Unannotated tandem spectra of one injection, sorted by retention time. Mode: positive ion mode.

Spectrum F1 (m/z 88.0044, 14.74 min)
dominant (> 50 %): 88.005
intermediate (15–50 %): 83.997,85.009,86.004
minor (≤ 15 %): 77.000

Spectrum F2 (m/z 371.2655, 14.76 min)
dominant (> 50 %): 371.264
intermediate (15–50 %): 79.057,86.096,112.994,118.924,119.085,124.086,124.923,130.936,135.927,136.931,148.088,174.956,180.955,196.849,198.969,206.140,216.973,232.903,242.114,250.142,258.040,259.876,264.272,267.948,298.135,303.073,323.924,327.212,335.805,343.198,362.247
minor (≤ 15 %): 184.070,247.805,248.824,304.844

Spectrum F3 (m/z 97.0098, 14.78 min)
dominant (> 50 %): 87.004
minor (≤ 15 %): 76.017,77.999,85.004,86.007,89.953,95.011

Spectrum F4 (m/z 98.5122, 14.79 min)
dominant (> 50 %): 87.004,96.010
minor (≤ 15 %): 77.999,79.000,82.996,86.006,88.005,95.011,97.010

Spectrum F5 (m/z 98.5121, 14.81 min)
dominant (> 50 %): 87.004,96.009
minor (≤ 15 %): 77.999,86.008,88.005,97.010

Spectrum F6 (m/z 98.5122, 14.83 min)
dominant (> 50 %): 87.004,96.010
minor (≤ 15 %): 77.999,86.006,88.006,97.009

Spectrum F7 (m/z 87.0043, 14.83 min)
dominant (> 50 %): 87.004
intermediate (15–50 %): 75.000,81.997,84.005,84.018,85.023
minor (≤ 15 %): 81.936

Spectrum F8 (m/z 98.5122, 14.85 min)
dominant (> 50 %): 87.004,96.009
intermediate (15–50 %): 77.999
minor (≤ 15 %): 82.997,86.006,88.005,97.009

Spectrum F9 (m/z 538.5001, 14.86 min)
dominant (> 50 %): 498.495,507.498
intermediate (15–50 %): 498.985
minor (≤ 15 %): 95.015,129.865,156.890,178.975,209.934,229.923,232.934,246.920,262.824,278.894,292.841,309.965,319.927,328.776,329.972,335.178,341.927,386.808,400.707,421.804,437.728,448.269,451.502,482.013,494.883,504.740,507.997,508.511,509.993,519.011,519.524,526.913,526.990

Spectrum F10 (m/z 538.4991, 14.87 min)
dominant (> 50 %): 498.492,507.497
intermediate (15–50 %): 95.010,215.788,229.921,507.998
minor (≤ 15 %): 141.860,150.969,185.953,214.919,226.897,229.820,245.914,250.911,250.937,282.809,319.935,321.937,338.835,342.918,348.963,352.954,374.914,410.825,411.939,429.376,448.851,451.495,451.956,454.939,498.819,499.009,499.512,505.261,509.997,519.510

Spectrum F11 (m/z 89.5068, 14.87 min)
dominant (> 50 %): 87.004
minor (≤ 15 %): 77.999,82.996

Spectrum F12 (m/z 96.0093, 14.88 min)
dominant (> 50 %): 86.006
intermediate (15–50 %): 78.000,87.003,96.007
minor (≤ 15 %): 77.001,85.007,93.993,94.010

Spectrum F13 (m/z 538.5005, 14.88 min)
dominant (> 50 %): 498.494,507.498
intermediate (15–50 %): 451.494,516.506
minor (≤ 15 %): 194.882,202.110,214.915,227.926,229.920,277.926,306.872,330.113,330.956,334.684,336.796,377.387,395.480,404.484,419.238,449.802,454.935,468.235,469.796,474.767,474.977,480.496,489.493,498.707,499.007,500.763,502.738,507.978,509.986,519.012,519.513,526.980

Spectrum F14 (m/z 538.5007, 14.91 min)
dominant (> 50 %): 498.494,507.498
minor (≤ 15 %): 115.959,186.946,192.911,210.970,254.882,274.804,284.926,302.823,338.837,339.678,360.868,365.835,382.810,395.975,412.715,442.483,454.934,470.741,475.105,480.479,485.305,489.388,489.492,492.526,493.735,494.144,498.701,498.948,498.993,508.000,508.030,511.019,519.003,521.123

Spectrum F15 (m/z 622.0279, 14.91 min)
dominant (> 50 %): 622.027
minor (≤ 15 %): 125.989,170.967,182.968,186.962,204.974,212.913,226.913,227.929,228.910,229.924,243.941,244.927,245.935,247.938,267.931,269.937,285.950,289.938,290.003,290.927,292.925,309.951,331.956,333.948,351.963,352.945,393.972,406.839,413.970,415.972,455.989,477.997,521.732,540.003,558.010

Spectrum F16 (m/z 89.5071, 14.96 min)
dominant (> 50 %): 87.004
minor (≤ 15 %): 77.000,77.998,81.936,82.015,86.008,88.005

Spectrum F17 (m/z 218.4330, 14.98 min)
dominant (> 50 %): 141.958,158.974,185.986
intermediate (15–50 %): 89.939,97.970,116.970,118.945,128.988,132.972,135.943,136.951,145.966,153.957,155.003,157.970,159.970,161.992,162.968,163.977,174.972,175.979,176.971,177.958,194.982,202.999,205.152
minor (≤ 15 %): 86.952,87.995,92.902,100.947,102.969,123.064,178.862,196.951,203.977,205.017

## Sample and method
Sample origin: Homo sapiens
Mass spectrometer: maXis 4G
Preparation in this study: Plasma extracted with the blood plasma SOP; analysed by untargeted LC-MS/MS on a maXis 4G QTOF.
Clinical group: healthy
Material: blood plasma
Title: Nobel twin study blood plasma
Keywords: blood, serum, twins, NAFLD, Cirrhosis
Repository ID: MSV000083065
